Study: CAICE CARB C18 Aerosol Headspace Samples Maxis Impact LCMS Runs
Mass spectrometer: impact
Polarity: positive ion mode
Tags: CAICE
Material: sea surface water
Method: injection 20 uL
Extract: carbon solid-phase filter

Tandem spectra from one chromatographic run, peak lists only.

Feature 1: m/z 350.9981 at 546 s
	104.9943/10000
	187.0001/9702
	184.8907/4729
	184.9153/1664
	184.9870/1626
	185.8925/1252
	187.9940/1121
	269.0001/1066
	327.0266/991
	238.1436/953

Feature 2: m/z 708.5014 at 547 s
	495.2668/10000
	551.3280/8877
	663.4520/7588
	607.3911/5068
	664.4589/3018
	552.3307/2893
	608.3942/2008
	439.2033/1946
	269.0003/1394
	609.3932/1207

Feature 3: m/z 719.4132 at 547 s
	719.4229/10000
	268.9995/847
	228.9817/713
	442.2381/558
	186.9996/545
	473.2139/504
	250.9449/484
	474.2141/410
	303.1107/377
	377.2234/356

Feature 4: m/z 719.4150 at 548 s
	719.4239/10000
	228.9856/1393
	474.9934/667
	332.8960/623
	307.1257/535
	129.9884/484
	474.1882/477
	372.8332/469
	309.1374/432
	378.9708/410

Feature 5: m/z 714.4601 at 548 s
	307.1349/10000
	473.1960/7349
	363.1959/5303
	325.1404/4631
	474.1971/3657
	104.9911/3020
	205.1199/2986
	390.8813/2886
	364.2024/2751
	529.2450/2617

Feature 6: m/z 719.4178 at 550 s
	719.4208/10000
	228.9828/3262
	104.9922/1355
	186.9964/1123
	306.8884/1016
	128.9451/945
	376.9524/927
	474.1859/909
	481.1612/909
	256.9460/891

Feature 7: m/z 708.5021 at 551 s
	663.4539/10000
	495.2647/9976
	551.3309/9302
	607.3887/9229
	608.3927/4060
	664.4572/3796
	496.2697/3735
	552.3313/3687
	439.2020/3591
	228.9879/2061

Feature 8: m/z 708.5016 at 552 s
	495.2684/10000
	551.3302/8672
	607.3890/7334
	663.4579/7324
	664.4600/5425
	496.2704/5146
	552.3292/4937
	608.3976/4033
	439.2037/2314
	609.4023/1550

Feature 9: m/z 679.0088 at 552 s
	495.2669/10000
	551.3327/8828
	607.3890/7788
	663.4554/6206
	664.4542/5918
	608.3884/4609
	268.9998/4524
	552.3371/2925
	439.2103/2194
	496.2635/1837

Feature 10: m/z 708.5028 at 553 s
	607.3912/10000
	663.4516/7866
	495.2668/7041
	551.3308/6982
	552.3336/4375
	608.3947/4180
	496.2725/3904
	664.4597/3816
	439.2051/3323
	553.3312/1888

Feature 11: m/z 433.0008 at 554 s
	104.9928/10000
	186.9959/8682
	184.8896/4043
	268.9998/3552
	185.8894/2383
	182.9031/1873
	311.2969/1489
	123.0792/1362
	184.9744/1234
	128.9549/1107

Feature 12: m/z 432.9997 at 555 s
	186.9967/10000
	104.9917/7983
	268.9951/1754
	184.8893/829
	205.8721/773
	71.8812/760
	220.0192/704
	177.0118/677
	262.9733/649
	430.3437/649

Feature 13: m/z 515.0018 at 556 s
	186.9971/10000
	269.0002/7021
	104.9919/4739
	266.8943/1912
	184.8909/1539
	123.1232/999
	188.0018/863
	194.1158/829
	513.4438/829
	173.1307/812

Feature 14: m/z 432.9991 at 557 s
	186.9958/10000
	104.9926/7114
	184.8908/3989
	268.9995/1486
	188.0020/1088
	103.0977/933
	371.1559/916
	47.9622/881
	185.9801/847
	377.2806/847

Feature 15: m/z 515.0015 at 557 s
	186.9967/10000
	104.9913/5532
	268.9991/2881
	266.8894/2406
	188.0011/1787
	184.8900/994
	157.1065/966
	228.9872/879
	351.0522/850
	323.1610/778

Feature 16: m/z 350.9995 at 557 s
	104.9919/10000
	186.9962/9224
	184.8868/4624
	268.9997/1625
	105.9992/1300
	207.8858/1150
	189.0188/1100
	349.3182/1100
	106.0503/1050
	185.8960/1025

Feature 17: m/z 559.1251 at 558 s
	559.1315/10000
	357.0736/2615
	224.0659/2185
	358.0674/1863
	301.0677/1649
	268.9955/1569
	228.9846/1542
	223.0636/1488
	266.9994/1475
	225.0499/1434

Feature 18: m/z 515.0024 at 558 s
	186.9979/10000
	269.0001/6855
	104.9931/3518
	184.8939/3010
	266.8887/2947
	266.9128/1538
	270.0048/1407
	133.0880/1277
	372.1751/1162
	513.4438/1080

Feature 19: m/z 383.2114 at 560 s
	301.2124/10000
	302.2171/2017
	184.8832/1401
	109.0177/1128
	172.0703/1094
	217.1031/906
	320.2292/837
	171.0959/820
	163.9057/786
	300.7639/752

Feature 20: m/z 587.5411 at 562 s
	587.5486/10000
	585.4425/798
	372.1597/784
	148.0802/769
	300.3055/741
	257.1687/726
	174.1082/670
	182.8988/670
	204.1071/670
	371.1759/670

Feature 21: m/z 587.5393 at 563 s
	186.9978/10000
	585.5258/6965
	366.8674/6854
	344.9775/6291
	262.9866/5955
	237.1533/5844
	198.0814/5508
	355.0054/5508
	425.1558/5508
	104.9943/5392

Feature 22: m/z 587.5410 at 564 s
	186.9960/10000
	585.5441/8816
	185.8963/7102
	122.0710/6578
	115.0753/6447
	366.9284/6447
	181.0481/6184
	339.1656/6184
	142.0878/6053
	584.8756/6053

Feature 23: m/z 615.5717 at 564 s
	615.5773/10000
	371.1628/3699
	357.0681/2240
	186.9969/2031
	238.0975/1562
	428.8373/1510
	425.1888/1459
	163.0567/1432
	221.0813/1432
	267.0086/1381

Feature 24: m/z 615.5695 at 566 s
	371.1731/10000
	357.0917/9506
	489.8320/7406
	348.8939/7284
	541.2786/7284
	184.8858/6172
	240.1039/6172
	359.0790/6172
	309.1463/5925
	612.5139/5925

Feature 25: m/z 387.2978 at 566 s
	131.0614/10000
	149.0719/4592
	387.3024/2573
	385.3007/2441
	173.0757/2152
	234.9989/1654
	207.0464/1497
	100.0792/1470
	373.0513/1470
	132.0632/1444

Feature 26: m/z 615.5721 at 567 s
	615.5783/10000
	266.8949/1797
	221.0941/1328
	189.0242/1094
	269.0096/1016
	284.0729/996
	556.1603/977
	282.0640/957
	584.3743/957
	204.9427/938

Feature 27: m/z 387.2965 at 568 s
	131.0611/10000
	149.0679/2399
	184.8917/2046
	339.3426/1895
	227.1163/1768
	338.3526/1768
	305.1769/1515
	325.0225/1439
	273.0747/1414
	132.0659/1364

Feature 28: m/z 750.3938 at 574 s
	709.3826/10000
	711.3781/8789
	710.3853/4421
	712.3857/3989
	653.3312/1462
	269.0005/1444
	713.3736/1317
	686.4177/1246
	104.9910/1119
	650.4778/1101

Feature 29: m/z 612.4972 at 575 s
	355.0738/10000
	310.3166/8062
	282.2812/5059
	356.0771/5020
	281.2996/4980
	268.9825/4585
	565.5657/4426
	266.9948/4348
	283.2802/4072
	299.3027/3875

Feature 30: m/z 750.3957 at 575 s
	709.3839/10000
	711.3821/7266
	710.3818/5576
	712.3857/4014
	685.4502/1345
	347.8039/1237
	187.0055/1150
	229.0356/1128
	383.1903/1128
	227.2043/1107

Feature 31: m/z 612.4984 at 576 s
	310.3148/10000
	311.3238/8540
	299.3057/7759
	282.2778/6929
	356.0779/6094
	327.3381/5522
	565.5681/5415
	355.0714/5259
	149.0419/4895
	328.3392/4792

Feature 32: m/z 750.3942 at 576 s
	709.3800/10000
	710.3824/5630
	711.3776/5615
	712.3781/2051
	712.4282/1070
	712.4697/1070
	371.1990/1010
	471.7903/936
	713.3744/921
	711.4931/876

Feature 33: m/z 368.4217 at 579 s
	368.4262/10000
	104.9924/1757
	105.0087/1417
	184.8945/1277
	258.0825/1058
	193.1947/918
	112.0746/898
	132.0780/898
	186.9987/898
	356.2356/878

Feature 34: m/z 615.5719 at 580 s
	615.5770/10000
	186.9998/1455
	512.6161/1250
	270.0017/1229
	104.9944/1209
	227.2112/1086
	237.0035/1045
	367.8434/1045
	400.1789/1045
	211.9890/1025

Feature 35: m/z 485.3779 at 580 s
	485.3849/10000
	186.9949/1035
	483.1512/614
	340.1150/505
	199.0118/446
	465.0458/429
	358.9582/421
	238.0025/404
	221.2249/395
	316.1933/395

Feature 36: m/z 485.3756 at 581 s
	186.9984/10000
	201.0955/8431
	318.9780/8289
	182.9877/8147
	379.0090/8001
	161.0289/7859
	211.9770/7717
	202.9071/7575
	156.1394/7287
	129.9859/7003

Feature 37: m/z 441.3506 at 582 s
	175.1145/10000
	357.1966/9090
	315.8922/8547
	184.8929/8181
	340.2831/8181
	310.8164/8003
	207.2126/7820
	390.1813/7637
	381.1878/7271
	55.0295/7094

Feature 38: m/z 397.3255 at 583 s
	397.3306/10000
	123.1168/1244
	301.2094/1244
	163.0035/1172
	184.8888/1172
	355.0956/1100
	313.1068/1077
	375.1676/1053
	395.1700/1053
	395.2314/1053

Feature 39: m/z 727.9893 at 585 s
	685.4348/10000
	686.4420/4390
	133.0846/1097
	177.1139/921
	336.2606/901
	221.1426/807
	687.4358/714
	309.1924/652
	380.8043/652
	336.7567/632

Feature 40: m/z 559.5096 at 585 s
	228.9826/10000
	557.4944/7780
	356.0756/7409
	382.0353/6915
	190.9790/6793
	186.9960/6667
	149.8351/6544
	371.2455/6299
	481.1708/6173
	402.3538/6051

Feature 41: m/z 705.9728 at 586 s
	551.3287/10000
	607.3930/8950
	495.2671/8311
	663.4551/7739
	608.3948/3674
	552.3350/3201
	664.4568/2625
	439.2019/1981
	133.0870/1766
	496.2740/1118

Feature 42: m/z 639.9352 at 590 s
	310.3135/10000
	309.3324/6978
	327.3400/6929
	177.1123/4897
	593.5980/4670
	133.0881/3884
	166.0904/3350
	377.2195/3350
	311.3117/2411
	559.4957/2385

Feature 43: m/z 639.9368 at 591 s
	327.3354/10000
	310.3151/6699
	221.1351/4612
	309.3289/4209
	188.1027/3301
	594.5997/3198
	177.1169/3132
	311.3134/2996
	133.0827/2795
	593.5986/2524

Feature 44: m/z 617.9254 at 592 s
	615.5811/10000
	177.1124/4553
	144.0781/3003
	133.0867/2406
	265.1654/2306
	188.1035/2207
	540.0063/1769
	117.0926/1730
	465.2741/1730
	124.0792/1511

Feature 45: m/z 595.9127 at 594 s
	310.3117/10000
	221.1345/5850
	327.3356/5757
	122.0949/4341
	554.3719/4341
	133.0873/3962
	551.5527/3962
	312.3212/3916
	184.8866/3538
	269.0025/3208

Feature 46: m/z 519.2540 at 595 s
	363.1732/10000
	251.0526/5438
	419.2352/4855
	517.3785/4065
	307.1129/3861
	186.9968/3684
	357.1464/3159
	364.1800/2953
	475.3059/2808
	184.8887/2368

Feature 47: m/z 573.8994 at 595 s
	177.1129/10000
	497.2870/8911
	499.2876/8477
	102.1257/7935
	184.8931/7935
	199.1326/7935
	520.2560/7393
	117.0907/7280
	125.1375/6304
	498.2877/6089

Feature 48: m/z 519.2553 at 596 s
	519.2630/10000
	363.1736/1783
	307.1106/849
	419.2361/386
	251.0505/371
	517.3622/264
	364.1792/246
	308.1152/219
	251.1387/180
	252.0539/174

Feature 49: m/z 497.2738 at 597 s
	441.2229/10000
	104.9903/2141
	442.2265/1995
	255.0629/1512
	357.1536/1512
	387.1359/1386
	239.1727/1197
	98.9882/1155
	169.0062/1114
	494.2570/1050

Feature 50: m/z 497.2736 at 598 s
	441.2171/10000
	442.2209/2528
	251.1022/1535
	413.3270/1512
	265.8386/1422
	309.1223/1332
	494.5694/1287
	460.2180/1242
	132.9868/1219
	186.1566/1219

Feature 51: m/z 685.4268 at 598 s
	685.4357/10000
	519.2618/9248
	520.2687/3762
	683.2626/950
	532.3665/515
	521.2650/416
	552.3183/392
	497.2618/364
	601.2651/359
	608.3885/350

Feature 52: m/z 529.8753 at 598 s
	133.0855/10000
	227.0858/6455
	184.8896/5483
	177.1151/4971
	153.0899/4114
	168.1180/3887
	419.2245/3772
	527.4586/3772
	491.3522/3601
	131.0698/3486

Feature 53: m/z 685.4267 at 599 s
	519.2606/10000
	520.2679/6606
	521.2695/1934
	497.2778/1425
	601.2605/961
	608.3845/905
	552.3302/781
	608.3998/758
	129.9914/713
	496.2632/713

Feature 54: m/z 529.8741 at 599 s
	177.1101/10000
	124.0785/8378
	242.8463/8378
	117.1044/8252
	480.2508/8000
	527.3857/7752
	144.0788/7252
	422.2459/7252
	104.9909/7000
	166.0873/7000

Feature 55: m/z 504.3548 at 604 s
	347.1810/10000
	403.2352/4248
	404.2407/3765
	348.1852/3708
	291.1197/3333
	343.1433/2795
	235.0477/2258
	144.9872/1586
	285.8481/1532
	460.3179/1505

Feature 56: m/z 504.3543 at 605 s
	347.1796/10000
	291.1187/3154
	235.0532/2460
	348.1828/2417
	403.2419/2185
	404.2448/1328
	292.1227/1285
	501.3816/1080
	236.0476/840
	459.3042/814

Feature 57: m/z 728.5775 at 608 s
	685.4359/10000
	686.4371/4314
	133.0859/2888
	687.4463/2150
	177.1134/1455
	711.5684/1067
	221.1359/768
	688.4298/739
	728.5811/701
	134.0867/671

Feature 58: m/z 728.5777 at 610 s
	685.4365/10000
	686.4395/4617
	687.4477/1771
	133.0855/1204
	177.1147/791
	685.5937/714
	341.3470/679
	87.0455/490
	134.0989/482
	129.9836/456

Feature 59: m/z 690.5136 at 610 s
	690.5234/10000
	687.4344/4086
	688.4415/2233
	686.4365/1408
	475.2689/1227
	301.2745/1127
	329.0392/1127
	334.8940/1087
	311.3143/1027
	266.9839/1006

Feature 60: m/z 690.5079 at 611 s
	687.4410/10000
	690.5148/4602
	688.4523/3476
	607.3991/2185
	277.2141/1788
	328.9561/1755
	686.4396/1755
	390.3146/1689
	445.8022/1622
	497.3952/1589

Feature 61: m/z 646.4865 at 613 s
	579.4409/10000
	185.8798/7535
	171.1344/7397
	508.2708/7397
	135.0539/7263
	266.1723/6576
	363.1974/6576
	187.0038/6441
	479.1176/6303
	283.2860/6031

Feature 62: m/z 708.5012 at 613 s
	551.3289/10000
	607.3915/9795
	495.2670/8950
	663.4563/8569
	496.2718/6230
	664.4559/5830
	552.3328/4026
	608.3925/3914
	439.2052/2101
	440.2042/1432

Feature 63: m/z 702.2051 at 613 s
	355.0723/10000
	356.0714/5156
	281.0528/3726
	341.0194/3628
	299.0637/3486
	359.0307/3452
	223.0673/3438
	371.1008/3276
	429.0857/2346
	225.0479/2129

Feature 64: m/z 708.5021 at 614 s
	663.4521/10000
	495.2681/9570
	551.3292/8809
	607.3919/6997
	608.3947/4836
	552.3309/4351
	496.2682/4309
	664.4565/3137
	439.1996/2047
	440.2072/1395

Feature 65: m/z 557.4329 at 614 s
	557.4376/10000
	133.0872/632
	478.8654/337
	471.7556/313
	195.1257/301
	265.0284/301
	370.4254/301
	129.9918/295
	243.2428/295
	479.8667/289

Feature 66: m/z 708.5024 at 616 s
	551.3293/10000
	495.2670/8501
	607.3932/7769
	663.4548/7354
	608.3983/4038
	496.2718/3789
	552.3312/3167
	664.4548/2917
	439.2054/2202
	665.4551/1301

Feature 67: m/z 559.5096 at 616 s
	559.5159/10000
	557.4383/6045
	133.0831/1095
	187.0121/964
	293.9918/866
	184.9836/850
	477.4350/850
	435.0364/833
	519.2913/817
	557.5334/817

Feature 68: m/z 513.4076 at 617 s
	513.4128/10000
	186.9960/1920
	184.8932/1852
	269.0056/1747
	510.2769/1072
	308.2660/1038
	365.2654/917
	132.0665/900
	226.9965/900
	308.9053/900

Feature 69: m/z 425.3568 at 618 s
	425.3587/10000
	343.1248/947
	184.8837/768
	244.9533/741
	423.2842/727
	146.9090/645
	363.1709/617
	380.3152/576
	341.2709/562
	343.2169/562

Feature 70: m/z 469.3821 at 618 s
	469.3853/10000
	137.1350/2100
	104.9912/1957
	283.8489/1886
	385.1686/1886
	324.9584/1780
	389.2475/1780
	318.9959/1637
	430.3090/1566
	165.0893/1494

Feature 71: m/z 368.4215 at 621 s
	246.0763/10000
	326.2319/8280
	209.8660/7935
	255.0796/7935
	284.2944/7935
	352.1821/7760
	161.1310/7590
	207.0753/7590
	177.1324/7415
	105.0004/7245

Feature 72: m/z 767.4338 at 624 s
	685.4373/10000
	686.4319/5215
	102.1268/1666
	687.4492/1542
	686.5036/1290
	519.2539/1039
	688.4481/1039
	186.1294/1022
	108.0845/950
	184.8917/860

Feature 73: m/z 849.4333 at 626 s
	685.4343/10000
	686.4386/4817
	687.4487/2964
	685.5258/1110
	233.1769/790
	289.0786/790
	443.4297/790
	685.5674/729
	458.6791/714
	104.9878/684

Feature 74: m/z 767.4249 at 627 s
	685.4314/10000
	686.4454/4529
	687.4399/2002
	102.1269/1204
	686.0521/494
	686.5372/471
	101.0625/446
	103.1382/439
	421.1759/407
	259.1089/399

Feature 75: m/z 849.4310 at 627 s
	685.4343/10000
	686.4404/4326
	687.4472/1451
	688.4335/659
	752.1567/564
	186.1322/525
	369.4314/478
	189.1421/468
	313.0504/439
	175.1305/430

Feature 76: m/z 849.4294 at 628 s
	685.4352/10000
	686.4443/7344
	687.4580/1897
	186.9988/1237
	649.4340/641
	187.1184/577
	104.9960/449
	625.5167/440
	683.7418/431
	689.7919/403

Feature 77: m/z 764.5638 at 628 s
	685.4353/10000
	686.4376/3948
	102.1292/1650
	687.4500/699
	103.1362/647
	269.0098/557
	354.7173/330
	228.9815/304

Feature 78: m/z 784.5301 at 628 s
	122.0972/10000
	123.0970/1968
	119.0600/1522
	173.1625/1335
	391.9397/1335
	349.9025/1218
	267.9048/1171
	523.4146/1147
	243.1873/1124
	268.9947/1124

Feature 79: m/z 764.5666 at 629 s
	685.4389/10000
	686.4422/4045
	102.1274/1852
	687.4377/936
	269.0010/426
	482.8255/362
	519.2650/312

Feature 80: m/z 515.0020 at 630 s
	186.9976/10000
	269.0052/4512
	104.9927/4407
	266.8947/1669
	188.0062/1354
	184.8925/1338
	347.7976/1263
	178.1201/1038
	513.4047/977
	348.8925/963

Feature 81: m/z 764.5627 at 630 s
	685.4393/10000
	686.4436/4912
	102.1283/1699
	687.4440/742
	254.9843/470
	269.0023/458
	103.1276/411
	519.2827/364
	104.9927/331

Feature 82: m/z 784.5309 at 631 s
	122.0986/10000
	119.0623/2213
	269.0000/1755
	294.0042/1680
	255.2352/1660
	458.0034/1164
	123.0979/1011
	124.1033/974
	171.1358/974
	371.1737/859

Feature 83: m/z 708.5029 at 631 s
	551.3335/10000
	495.2720/9238
	607.3970/7915
	663.4610/7012
	552.3369/3677
	608.3994/3250
	664.4626/3215
	496.2731/2993
	439.2075/2068
	609.4010/1003

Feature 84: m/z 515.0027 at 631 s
	186.9987/10000
	269.0039/5444
	104.9934/4788
	184.8923/1997
	266.9016/1193
	188.0022/1060
	270.0108/696
	185.8934/646
	98.0966/489
	346.7954/439

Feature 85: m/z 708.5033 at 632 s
	551.3348/10000
	495.2722/8862
	607.3970/8696
	663.4615/7886
	608.4017/3728
	664.4656/3606
	552.3376/3496
	496.2771/2849
	439.2088/1799
	609.4053/1227

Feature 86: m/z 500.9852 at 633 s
	186.9985/10000
	172.9813/2866
	104.9924/2385
	269.0033/1892
	254.9897/1169
	188.0054/963
	184.8931/906
	76.0028/630
	270.0055/630
	223.9025/608

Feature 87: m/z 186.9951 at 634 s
	104.9929/10000
	174.1210/2081
	170.1043/1937
	78.0062/1292
	156.0830/1172
	146.0969/1148
	131.0650/1124
	171.1045/1124
	160.1061/1077
	161.1266/1077

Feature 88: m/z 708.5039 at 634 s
	607.3983/10000
	551.3354/9844
	663.4622/8911
	495.2721/8657
	552.3379/4504
	664.4644/3977
	608.4017/3879
	496.2780/3115
	439.2097/1608
	665.4646/886

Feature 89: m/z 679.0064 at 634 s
	269.0035/10000
	186.9987/3687
	495.2715/2450
	551.3340/2023
	607.3976/1885
	663.4614/1080
	608.3981/948
	104.9929/913
	433.0116/759
	496.2789/738

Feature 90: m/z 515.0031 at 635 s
	186.9990/10000
	269.0027/5312
	104.9926/3855
	188.0031/673
	270.0063/455
	184.8941/372

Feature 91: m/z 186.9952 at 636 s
	104.9927/10000
	160.1173/1119
	129.0734/755
	159.0960/687
	174.1193/687
	105.9934/620
	156.0893/580
	161.1002/566
	171.0914/566
	155.9477/553

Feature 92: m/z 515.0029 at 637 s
	186.9981/10000
	269.0013/4194
	104.9928/4158
	188.0008/842

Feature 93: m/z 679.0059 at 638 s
	269.0016/10000
	186.9978/5669
	433.0069/1214
	270.0031/956
	104.9922/872
	351.0032/483
	188.0000/322

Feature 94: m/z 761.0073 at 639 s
	269.0009/10000
	186.9975/3254
	433.0070/2220
	350.9994/902
	270.0038/833
	515.0073/684
	104.9920/594
	434.0124/345
	266.8944/314

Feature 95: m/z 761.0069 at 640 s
	269.0008/10000
	186.9968/4080
	433.0049/1643
	104.9918/1202
	351.0013/799
	515.0090/629
	270.0057/512
	188.0001/369
	434.0081/324
	271.0024/320

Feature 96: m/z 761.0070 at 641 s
	269.0010/10000
	186.9978/4546
	433.0042/2007
	270.0026/1396
	351.0030/1292
	104.9914/941
	515.0018/707
	187.9998/362
	271.0040/351
	266.8982/330

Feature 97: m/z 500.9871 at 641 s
	186.9966/10000
	104.9927/5464
	269.0002/3567
	254.9845/2546
	172.9816/1688
	188.0020/867
	162.9409/529
	499.1760/529
	153.0456/520
	384.9049/493

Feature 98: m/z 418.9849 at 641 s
	104.9911/10000
	186.9978/3794
	172.9819/1842
	105.9953/1103
	269.0014/897
	254.9822/885
	56.0152/873
	262.9802/788
	189.9990/654
	129.9974/643

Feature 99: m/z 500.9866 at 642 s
	104.9924/10000
	338.9699/6543
	186.9972/6201
	268.9987/5957
	262.9805/5815
	356.9781/3496
	256.9650/2825
	420.9719/2642
	172.9786/2296
	180.9799/2236

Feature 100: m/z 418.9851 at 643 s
	104.9914/10000
	256.9634/9561
	186.9956/4587
	274.9769/4094
	184.8905/3901
	172.9812/3406
	254.9847/2637
	180.9816/2610
	262.9929/2197
	259.0029/1676
